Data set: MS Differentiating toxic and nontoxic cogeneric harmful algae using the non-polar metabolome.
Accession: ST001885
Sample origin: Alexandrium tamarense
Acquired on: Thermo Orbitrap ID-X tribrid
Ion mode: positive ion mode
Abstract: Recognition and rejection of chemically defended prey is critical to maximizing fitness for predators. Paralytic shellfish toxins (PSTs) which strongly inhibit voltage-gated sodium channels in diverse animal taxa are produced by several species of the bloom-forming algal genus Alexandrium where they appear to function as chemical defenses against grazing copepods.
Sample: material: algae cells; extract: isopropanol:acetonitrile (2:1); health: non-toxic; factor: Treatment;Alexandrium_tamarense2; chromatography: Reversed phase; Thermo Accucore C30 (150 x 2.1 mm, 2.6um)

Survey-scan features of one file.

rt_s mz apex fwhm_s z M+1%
74 785.481 2.4e6 4 1 46
74 325.237 1.0e6 7 1 24
74 808.557 6.9e5 4 1 50
75 412.342 1.1e6 8 1 26
75 426.321 7.7e5 8 1 30
75 780.526 6.6e5 4 - -
75 440.337 6.3e5 14 1 31
75 508.327 5.8e5 3 - -
76 1143.640 1.3e6 6 1 75
76 458.348 1.1e6 34 1 28
76 1138.685 6.8e5 4 1 71
77 1121.659 1.8e6 4 1 74
78 400.306 3.4e6 5 1 21
78 414.321 3.0e6 15 1 27
78 281.175 2.8e6 3 1 19
78 277.180 1.2e6 8 1 26
78 384.274 1.1e6 4 1 21
78 330.228 5.5e5 4 - -
78 309.206 3.9e6 3 1 21
78 313.201 1.7e6 3 1 16
78 349.199 1.4e6 3 1 16
78 249.149 1.3e6 3 1 17
78 295.227 1.3e6 5 1 21
78 327.217 9.2e5 7 1 22
78 267.159 8.2e5 3 - -
78 344.243 7.8e5 4 - -
79 899.513 8.7e5 3 1 42
79 1069.716 8.2e5 4 1 65
79 935.489 6.3e5 4 1 74
79 1371.691 6.0e5 3 1 75
79 720.417 2.2e6 4 1 43
79 351.253 1.6e6 4 1 19
79 383.279 9.5e5 4 1 18
79 1366.736 9.5e5 3 1 84
79 675.359 9.3e5 3 1 37
79 492.353 8.7e5 3 - -
79 513.306 7.2e5 3 1 28
80 428.337 2.7e6 6 1 29
80 283.227 9.6e5 6 1 17
80 500.358 8.3e5 33 1 42
80 304.300 4.2e6 3 1 23
80 510.342 1.7e6 3 1 36
80 958.552 1.1e6 3 1 55
80 354.285 8.0e5 3 - -
80 514.374 7.3e5 36 - -
81 328.285 1.4e6 7 1 25
81 448.327 7.9e5 3 - -
81 516.389 6.8e5 14 - -
81 530.405 6.5e5 16 1 32
82 474.342 1.7e6 4 1 23
83 342.300 3.1e6 4 1 23
83 297.242 2.2e6 4 1 20
83 384.347 1.5e6 3 1 22
83 444.368 1.3e6 5 - -
83 279.232 8.8e5 4 1 23
84 233.111 1.7e6 3 1 14
84 398.363 8.3e5 4 1 31
84 546.294 7.1e5 4 1 28
84 492.353 3.5e6 4 1 24
84 806.438 6.4e5 3 1 35
84 297.326 6.2e5 4 - -
85 553.385 5.6e5 3 - -
85 536.358 1.1e6 3 - -
85 452.301 6.0e5 7 1 27
86 349.237 4.4e6 3 1 25
86 556.348 3.6e6 3 1 36
86 372.311 2.3e6 6 1 23
86 358.295 2.1e6 7 1 22
86 257.190 1.3e6 3 1 22
86 1043.555 1.2e6 2 1 49
86 493.280 1.1e6 4 1 33
86 511.290 1.1e6 3 1 30
86 414.358 6.6e5 12 - -
86 500.395 6.3e5 20 - -
86 277.216 5.7e5 4 1 22
87 462.322 1.4e6 4 1 26
87 399.253 1.1e6 3 1 32
87 439.245 7.5e5 3 - -
87 401.269 5.6e5 12 1 31
87 674.469 6.1e5 3 1 44
88 630.442 1.1e6 3 1 32
88 514.337 6.6e5 4 1 25
88 542.390 2.0e6 3 1 26
88 586.416 1.7e6 3 1 29
88 495.295 6.9e5 3 - -
88 528.389 6.5e5 36 - -
89 498.364 1.9e6 3 1 21
89 472.363 1.2e6 13 1 27
89 486.379 1.2e6 7 1 23
89 484.363 6.7e5 35 - -
89 458.384 6.7e5 12 1 35
89 498.379 5.7e5 30 - -
89 454.337 1.2e6 3 - -
89 410.311 1.1e6 3 - -
89 410.290 8.2e5 3 1 31
89 514.410 6.0e5 15 - -
89 384.274 6.0e5 4 1 23
90 723.356 1.4e6 3 1 34
90 746.432 5.8e5 4 1 41
90 382.295 5.5e5 3 - -
90 512.395 6.9e5 17 1 38
91 479.262 2.6e6 3 1 21
91 353.269 1.6e6 4 1 23
91 440.373 1.4e6 4 1 29
91 355.284 1.1e6 2 - -
91 544.384 1.0e6 4 1 34
91 332.331 9.6e5 3 1 29
91 558.400 6.7e5 16 1 38
91 337.237 5.7e5 4 - -
92 342.300 2.2e6 4 1 22
92 297.242 1.4e6 4 - -
92 303.232 9.8e5 3 1 21
92 694.401 7.0e5 3 1 31
93 558.364 4.4e6 3 1 37
93 400.342 4.2e6 5 1 23
93 512.358 2.4e6 3 1 29
93 1047.587 2.2e6 3 1 57
93 513.306 2.1e6 4 1 33
93 355.284 1.9e6 3 1 24
93 259.206 1.4e6 3 1 19
93 333.242 9.0e5 3 1 18
93 1042.631 8.8e5 3 1 46
93 428.373 6.5e5 14 1 38
93 287.201 5.5e5 7 - -
93 303.195 1.9e6 3 1 20
93 386.327 1.6e6 6 1 27
94 354.277 1.5e6 3 - -
94 348.253 1.1e6 4 1 25
94 368.292 9.7e5 3 - -
94 312.230 8.0e5 3 - -
94 211.109 6.5e5 3 - -
94 646.326 1.3e6 3 1 37
94 400.306 1.2e6 4 - -
94 484.324 9.1e5 3 1 27
94 442.389 7.1e5 6 1 29
94 907.698 7.1e5 3 1 54
94 367.284 5.9e5 6 - -
95 484.400 6.7e5 19 - -
95 929.680 6.1e5 3 1 63
95 430.353 5.9e5 10 1 33
95 307.190 5.7e5 3 - -
95 456.368 1.3e6 20 1 29
95 426.358 1.1e6 4 1 29
95 454.389 1.0e6 8 1 28
95 468.405 7.5e5 4 1 30
96 332.331 2.2e6 3 1 29
96 416.337 8.1e5 4 - -
96 692.416 5.5e5 4 - -
97 384.275 3.7e6 4 1 27
97 454.353 3.5e6 3 1 27
97 468.368 1.7e6 3 1 30
97 367.248 1.3e6 3 1 20
97 349.237 1.3e6 3 1 24
97 317.324 6.9e5 3 - -
98 389.230 1.8e6 3 1 26
98 414.321 1.7e6 3 1 33
99 249.185 2.3e6 3 1 24
99 385.270 2.2e6 3 - -
99 295.190 2.0e6 3 1 21
99 703.439 1.9e6 3 1 36
99 231.174 8.3e5 3 1 27
99 429.332 6.3e5 2 - -
99 500.371 3.1e6 3 1 27
99 444.308 2.6e6 3 - -
99 356.316 9.7e5 4 1 22
99 311.258 8.9e5 7 1 28
100 421.233 7.8e5 3 1 20
100 476.358 3.6e6 3 1 27
100 150.027 5.8e5 3 - -
101 279.159 4.7e6 3 1 17
101 205.086 1.7e6 3 1 15
101 301.141 1.6e6 3 1 15
101 354.984 1.2e6 3 - -
101 305.211 9.6e5 4 1 26
101 704.516 8.8e5 3 1 44
102 660.489 2.0e6 3 1 30
103 616.463 3.9e6 3 1 27
103 1145.722 1.7e6 3 1 89
103 539.321 7.2e5 3 1 36
103 560.359 6.7e5 4 - -
104 377.269 1.9e6 3 1 26
104 489.340 1.5e6 3 - -
104 533.366 1.2e6 3 1 25
104 1122.670 7.5e5 2 1 63
104 337.274 7.3e5 7 - -
104 173.448 5.9e5 6 - -
104 561.304 1.5e6 4 - -
104 488.358 5.9e5 6 - -
105 354.264 2.6e6 3 1 18
105 423.332 2.3e6 2 1 21
105 353.269 9.2e5 7 - -
105 173.449 6.5e5 4 - -
105 444.368 6.3e5 11 - -
105 422.384 3.0e6 3 1 24
105 520.384 2.8e6 3 1 22
105 532.348 2.0e6 3 - -
105 466.410 1.8e6 3 1 27
105 512.416 1.6e6 4 1 23
105 436.400 9.3e5 3 - -
105 480.426 7.1e5 3 - -
